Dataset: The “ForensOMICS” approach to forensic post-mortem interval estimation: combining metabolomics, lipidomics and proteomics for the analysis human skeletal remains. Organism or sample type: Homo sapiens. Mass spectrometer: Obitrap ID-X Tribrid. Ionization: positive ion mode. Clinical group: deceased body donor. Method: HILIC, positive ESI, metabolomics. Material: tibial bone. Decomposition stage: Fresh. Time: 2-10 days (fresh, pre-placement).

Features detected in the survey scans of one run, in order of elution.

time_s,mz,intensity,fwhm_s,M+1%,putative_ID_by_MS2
11,130.1586,1.3e6,5,-,
17,130.1585,1.1e6,12,-,
34,130.1585,1.0e6,4,-,
41,130.1585,1.2e6,9,-,
70,130.1589,8.9e5,3,-,
85,130.1586,1.0e6,6,-,
90,130.1585,9.5e5,4,-,
96,708.5095,7.5e6,6,47,
96,684.2008,7.8e5,5,-,
97,758.2194,4.4e5,5,67,
97,934.6375,4.4e5,8,65,
98,663.4518,1.8e7,6,48,
98,647.4570,2.7e6,5,43,
98,536.1638,1.5e6,5,47,
98,610.1822,1.1e6,5,62,
98,685.4333,8.2e5,5,48,
98,685.2016,5.7e5,5,71,
98,680.4780,1.9e7,6,49,
98,721.5046,1.4e7,6,48,
98,710.5162,9.5e5,6,-,
98,750.4048,7.8e5,6,-,
98,130.1585,6.5e5,8,-,
98,752.4046,4.3e5,6,-,
101,896.7661,7.7e5,5,73,
101,872.7660,7.6e5,3,58,
101,712.5913,7.0e5,5,42,
101,844.6692,5.1e5,4,74,
101,770.5963,4.7e5,5,-,
102,543.3411,9.8e6,2,32,
102,596.5077,5.3e6,7,-,
102,338.3406,4.9e6,4,22,
102,508.4555,4.8e6,2,32,
102,552.4817,4.8e6,6,37,
102,582.4920,4.6e6,3,34,C31H68NO8+
102,538.4660,4.2e6,3,31,
102,480.4246,4.2e6,5,27,
102,626.5180,3.7e6,3,32,
102,494.4402,3.7e6,3,28,
102,524.4505,3.5e6,7,35,
102,436.3985,2.7e6,4,25,
102,464.4297,2.6e6,2,27,
102,654.5494,2.5e6,3,38,
102,670.5442,2.5e6,2,37,
102,698.5754,2.3e6,3,42,
102,375.3463,2.1e6,3,25,
102,688.4969,2.0e6,4,53,
102,742.6017,2.0e6,3,47,
102,651.4711,1.9e6,6,40,
102,610.5230,1.8e6,4,28,
102,419.3723,1.8e6,3,31,
102,466.4088,1.7e6,2,29,
102,513.4110,1.7e6,2,22,
102,714.5127,1.6e6,5,54,
102,450.4143,1.6e6,3,36,
102,786.6274,1.5e6,3,38,
102,441.3539,1.5e6,2,-,
102,510.4348,1.4e6,3,26,
102,714.5704,1.4e6,2,41,
102,361.3303,1.3e6,3,19,
102,499.3956,1.3e6,2,20,
102,566.4971,1.3e6,5,42,
102,485.3799,1.3e6,2,39,
102,693.4522,1.2e6,2,39,
102,422.3831,1.2e6,2,16,
102,898.7808,1.2e6,3,47,TG 54:5; C57H100O6 [M+NH4]+
102,557.4368,1.2e6,2,33,
102,420.4039,1.1e6,4,22,
102,756.6173,1.1e6,4,35,
102,800.6430,1.1e6,4,35,
102,544.4200,1.0e6,3,27,
102,392.3729,1.0e6,4,37,
102,173.4595,9.7e5,5,-,
102,554.4605,9.3e5,3,-,
102,433.3877,9.1e5,4,-,
102,405.3566,8.7e5,2,16,
102,902.6740,8.4e5,2,49,
102,548.4063,8.2e5,5,-,
102,674.4598,8.2e5,3,60,
102,814.6222,8.1e5,3,51,
102,469.3853,8.1e5,3,-,
102,668.5654,8.0e5,5,51,
102,526.3931,7.9e5,3,69,
102,719.4681,7.9e5,2,46,
102,570.4190,7.8e5,7,54,
102,858.6475,7.8e5,3,52,
102,874.7804,7.7e5,3,33,
102,529.4058,7.6e5,5,44,
102,354.2842,7.4e5,6,-,
102,786.5902,7.3e5,2,49,
102,444.3783,7.0e5,2,-,
102,830.6164,7.0e5,2,37,
102,226.1794,6.9e5,5,-,
102,946.7003,6.7e5,2,45,
102,455.3697,6.6e5,2,-,
102,700.4969,6.4e5,5,64,
102,874.6417,6.4e5,2,40,
102,447.4033,6.3e5,2,-,
102,427.3384,6.2e5,3,-,
102,758.5958,6.1e5,3,54,
102,624.5388,6.0e5,5,38,
102,347.3148,5.9e5,5,-,
102,726.5707,5.8e5,4,32,
102,830.6541,5.8e5,3,51,
102,587.4464,5.7e5,3,17,
102,531.3492,5.7e5,6,-,
102,675.6737,5.7e5,3,-,
102,711.5021,5.5e5,2,36,
102,518.4032,5.5e5,5,33,
102,918.6683,5.4e5,3,31,
102,403.3773,5.4e5,5,19,
102,471.3643,5.3e5,2,-,
102,813.5696,5.0e5,2,-,
102,549.3739,4.9e5,2,-,
102,598.4868,4.9e5,3,-,
102,870.7509,4.9e5,4,56,
102,698.5394,4.9e5,3,-,
102,401.2650,4.8e5,3,-,
102,660.4662,4.8e5,5,-,
102,682.5444,4.8e5,6,31,
102,990.7263,4.7e5,4,78,
102,742.5653,4.6e5,3,-,
102,391.3413,4.4e5,6,-,
102,874.6803,4.4e5,3,41,
102,665.4189,4.3e5,3,-,
102,463.3982,4.2e5,2,-,
102,770.6329,4.2e5,5,-,
102,425.3600,4.2e5,3,-,
103,228.1950,7.1e5,5,-,
104,485.2885,1.0e7,6,29,C29H41O6+
104,502.3151,9.4e6,6,33,
104,669.4817,7.0e5,6,-,
104,211.1086,4.9e5,5,-,
104,267.1710,1.7e6,5,16,
104,674.4822,6.1e5,6,-,
105,592.4320,5.8e5,6,95,
105,597.5112,1.7e6,7,-,
105,333.2989,1.3e6,5,18,
105,377.3257,1.2e6,5,25,
105,530.3460,1.1e6,7,-,
105,350.3257,1.1e6,5,-,
105,452.3937,7.0e5,5,-,
105,408.3676,5.7e5,7,36,
105,443.3339,5.3e5,3,-,
105,399.3076,4.2e5,3,-,
106,640.5340,5.0e6,5,40,
106,394.3520,1.8e6,5,23,
106,380.3366,1.0e6,5,26,
106,319.2833,7.9e5,4,-,
106,336.3098,5.4e5,5,-,
106,305.2676,5.1e5,5,-,
106,370.2948,4.5e5,5,-,
107,684.5600,7.6e6,6,40,
107,438.3781,3.1e6,5,24,
107,568.4765,3.0e6,6,31,
107,363.3097,8.0e5,5,20,
107,496.4198,7.9e5,6,22,
107,658.4729,5.4e5,7,78,
107,614.4459,5.4e5,7,68,
107,578.4160,4.6e5,9,41,
107,636.4582,4.5e5,7,-,
107,336.3251,4.4e5,5,-,
107,622.4422,4.4e5,6,-,
107,728.5863,1.0e7,6,39,
107,656.5289,5.7e6,6,37,
107,612.5026,4.8e6,6,35,
107,482.4041,3.7e6,5,22,
107,468.3884,2.2e6,5,30,
107,424.3626,1.9e6,5,22,
107,527.4335,1.1e6,5,-,
107,540.4454,7.7e5,6,36,
107,584.4715,6.4e5,5,-,
107,328.3199,6.1e5,3,-,
107,628.3825,5.9e5,5,39,
107,864.5227,5.5e5,5,40,
107,820.4970,5.2e5,5,51,
107,502.3729,4.8e5,5,-,
107,702.9992,4.7e5,5,-,
108,291.2520,8.7e5,5,19,
108,173.4616,8.6e5,7,-,
108,288.2160,1.7e6,5,17,C15H30NO4+
108,249.2052,7.1e5,5,-,
108,300.2887,4.5e5,5,-,Palmitoylethanolamide; C18H37NO2 [M+H]+
109,335.2185,1.2e6,5,25,C18H32NaO4+
109,702.4978,5.9e5,5,-,
109,474.8618,5.3e5,3,-,
109,860.6641,1.6e7,5,51,
109,904.6903,1.6e7,6,52,
109,816.6383,1.5e7,5,43,
109,772.6122,1.2e7,5,45,
109,948.7167,1.2e7,7,52,
109,832.6333,9.9e6,6,43,
109,992.7429,9.5e6,7,54,
109,788.6071,9.4e6,5,47,
109,744.5813,9.0e6,5,44,
109,876.6592,8.2e6,7,53,
109,700.5549,7.0e6,5,39,
109,920.6851,6.7e6,7,-,
109,570.4558,4.2e6,4,31,
109,526.4299,3.4e6,5,-,
109,614.4820,3.2e6,3,34,
109,295.2258,3.0e6,9,19,C18H31O3+
109,512.4142,2.7e6,5,37,
109,556.4401,2.7e6,4,-,
109,658.5084,2.4e6,4,31,
109,277.2153,2.3e6,7,24,C18H29O2+
109,600.4665,1.9e6,4,33,
109,330.2629,1.8e6,4,20,C18H36NO4+
109,804.4871,1.5e6,6,41,
109,760.4608,1.4e6,3,55,
109,922.6915,1.2e6,3,-,
109,716.4349,1.1e6,5,44,
109,628.4978,8.5e5,5,-,
109,672.4090,7.9e5,5,40,
109,309.2050,7.3e5,16,22,
109,952.5750,7.2e5,5,52,
109,634.4506,6.7e5,5,46,
109,590.4246,6.5e5,4,32,
109,672.5241,5.8e5,5,-,
109,908.5487,5.6e5,5,45,
109,546.3987,5.6e5,5,32,
109,996.6020,5.1e5,5,97,
109,532.3835,4.4e5,4,-,
110,395.3626,2.6e6,5,28,
110,702.5343,1.2e6,6,42,
110,848.5127,1.2e6,6,61,
110,644.4929,1.1e6,6,58,
110,293.2102,1.1e6,8,-,C18H29O3+
110,453.4155,7.1e5,3,37,
110,358.2404,6.9e5,5,24,
110,524.3206,5.2e5,4,39,
110,678.4767,5.1e5,5,43,
110,722.5033,4.5e5,6,55,
111,228.1950,6.9e5,5,-,
112,483.3755,7.3e6,8,56,
112,638.4696,3.7e6,5,-,
112,638.9710,1.2e6,5,-,
112,342.2632,5.3e5,6,19,C19H36NO4+
113,505.3887,1.9e7,7,57,
113,681.4926,1.4e7,4,69,
113,659.4798,1.3e7,4,69,
113,703.5057,1.2e7,3,71,
113,623.4508,8.2e6,4,65,
113,645.4640,7.6e6,3,65,
113,344.2249,1.3e6,6,22,
113,746.5602,8.4e5,6,-,
113,496.8752,7.5e5,9,75,
113,688.5188,7.2e5,6,-,
113,595.8718,4.9e5,5,-,
113,573.3568,4.4e5,6,77,
113,766.5293,4.2e5,3,-,
113,527.4013,2.7e7,5,61,
113,725.5189,9.0e6,4,75,
113,747.5318,6.9e6,5,77,
113,667.4771,5.4e6,6,79,
113,469.3598,4.2e6,7,55,
113,921.6887,3.1e6,7,-,
113,173.4599,3.0e6,3,-,
113,602.4409,2.1e6,3,-,
113,656.3989,1.1e6,6,40,
113,892.5390,1.0e6,8,69,
113,330.2087,1.0e6,4,18,
113,612.3722,7.7e5,4,36,
113,936.5653,7.3e5,9,69,
113,460.8469,6.9e5,2,-,
113,190.1253,6.8e5,4,-,C9H20NOS+
113,568.3464,6.8e5,6,24,
113,275.1997,6.1e5,7,-,C18H27O2+
113,297.2414,6.1e5,11,-,
113,380.3368,6.0e5,3,-,
113,732.5451,4.4e5,5,-,
113,329.2312,4.2e5,6,-,
113,551.3435,4.1e5,7,54,
114,491.3729,1.0e7,9,57,
114,769.5445,5.1e6,5,79,
114,964.7113,5.0e6,5,55,
114,689.4898,4.6e6,5,73,
114,482.8594,6.1e5,6,-,
114,549.4142,3.3e7,6,67,
114,518.8877,6.3e5,7,49,
114,790.5860,4.5e5,5,-,
115,792.0591,2.7e6,5,48,
115,617.3821,6.1e5,4,-,
116,562.9141,7.9e5,4,-,
116,980.5911,7.2e5,6,42,
116,540.9009,6.8e5,3,76,
116,533.7163,1.7e6,5,65,
116,524.3726,7.8e5,2,96,
116,499.3127,6.5e5,4,54,
116,504.8724,6.1e5,5,-,
116,291.1945,5.0e5,10,-,C18H27O3+
116,639.3960,4.3e5,4,101,
117,593.4400,9.2e7,2,67,
117,615.4530,9.1e7,3,69,
117,571.4270,5.7e7,4,60,
117,557.4114,4.7e7,2,55,
117,535.3984,3.6e7,3,60,
117,513.3856,1.9e7,5,48,
117,733.5160,4.5e6,4,87,
117,711.5030,3.7e6,5,80,
117,791.5572,3.4e6,5,38,
117,548.3918,2.8e6,4,65,
117,563.0668,2.7e6,3,57,
117,813.5704,2.6e6,4,86,
117,755.5289,2.5e6,4,85,
117,835.5835,2.5e6,3,84,
117,777.5416,2.3e6,2,66,
117,521.3255,2.0e6,2,65,
117,857.5962,1.7e6,2,74,
117,543.3386,1.6e6,3,72,
117,592.4176,1.6e6,3,66,
117,744.4509,1.6e6,3,41,
117,577.7420,1.5e6,3,109,
117,311.2206,1.4e6,5,22,C18H31O4+
117,553.7232,1.4e6,2,61,
117,799.5545,1.4e6,3,68,
117,700.4248,1.2e6,6,37,
117,879.6081,1.1e6,2,109,
117,788.4768,1.0e6,5,49,
117,539.0480,9.8e5,5,71,
117,821.5676,9.2e5,4,69,
117,499.3702,9.1e5,2,31,
117,584.9269,7.5e5,3,55,
117,313.2363,6.9e5,8,-,C18H33O4+
117,606.9407,5.9e5,4,-,
117,607.0927,5.9e5,5,-,
117,651.4813,5.1e5,3,-,
117,844.0823,5.0e5,5,-,
117,579.4245,2.8e7,4,63,
117,565.3515,1.1e6,5,-,
117,526.8867,5.6e5,6,-,
117,548.8983,4.8e5,5,-,
117,901.6225,4.4e5,5,119,
117,570.9125,4.4e5,2,-,
117,521.3827,4.3e5,5,79,
118,621.7682,4.5e5,4,-,
119,568.3985,5.9e5,4,84,
119,637.4661,5.2e7,5,70,
119,601.4375,2.8e7,4,68,
119,565.8534,8.3e5,5,-,
119,628.9533,5.7e5,5,73,
119,650.9663,5.6e5,5,-,
120,659.4794,5.7e7,4,78,
120,173.4620,2.2e6,4,-,
120,251.1844,1.2e6,6,-,
120,832.5028,9.3e5,6,54,
120,543.3959,8.9e5,3,40,
120,607.7622,6.2e5,4,-,
120,672.9802,5.6e5,3,60,
120,681.4922,5.5e7,4,78,
120,623.4505,3.1e7,3,67,
120,279.2309,1.2e6,4,-,C18H31O2+
120,609.3776,9.4e5,3,69,
120,876.5286,9.2e5,4,53,
120,565.4090,5.8e5,3,45,
121,645.4636,2.9e7,4,69,
121,587.3645,8.3e5,5,94,
121,326.3771,6.1e5,5,27,
121,587.4217,5.1e5,5,82,
121,703.5053,4.9e7,5,75,
121,631.3906,7.5e5,5,63,
121,920.5545,7.1e5,4,-,
122,717.0053,6.2e5,3,-,
122,694.9925,5.2e5,5,70,
122,658.9653,4.9e5,4,-,
123,469.2945,8.6e5,5,65,
123,609.4351,6.7e5,4,58,
123,747.5313,6.6e7,4,78,
123,725.5184,6.6e7,4,88,
123,689.4896,4.3e7,4,77,
123,667.4769,3.7e7,4,72,
123,491.3079,1.4e6,4,49,
123,964.5800,1.3e6,2,41,
123,256.1899,1.1e6,3,-,C14H26NO3+
123,631.4477,8.5e5,4,67,
123,921.5572,4.8e5,4,-,
124,653.4042,7.3e5,4,69,
125,769.5441,6.0e7,3,81,
125,711.5028,4.2e7,4,78,
125,733.5158,3.8e7,3,76,
125,519.0408,3.2e6,3,106,
125,513.3203,1.6e6,4,91,
125,653.4614,9.4e5,3,56,
125,675.4168,9.0e5,3,57,
125,697.4297,4.9e5,3,87,
125,772.0207,4.1e5,3,97,
125,791.5570,3.8e7,4,88,
125,533.7162,1.5e7,3,80,
125,173.4619,2.1e6,2,-,
125,535.3334,1.8e6,3,65,
125,226.1793,1.2e6,3,-,
125,675.4740,8.9e5,3,83,
125,242.1742,7.0e5,3,-,C13H24NO3+
125,640.3880,5.5e5,3,-,
125,288.2157,5.0e5,3,-,
126,528.0407,6.6e5,3,-,
126,290.1740,6.3e5,3,-,C17H24NO3+
126,755.5285,2.8e7,4,79,
126,813.5701,2.5e7,4,84,
126,548.3915,2.0e7,4,90,
126,524.3725,7.4e6,4,89,
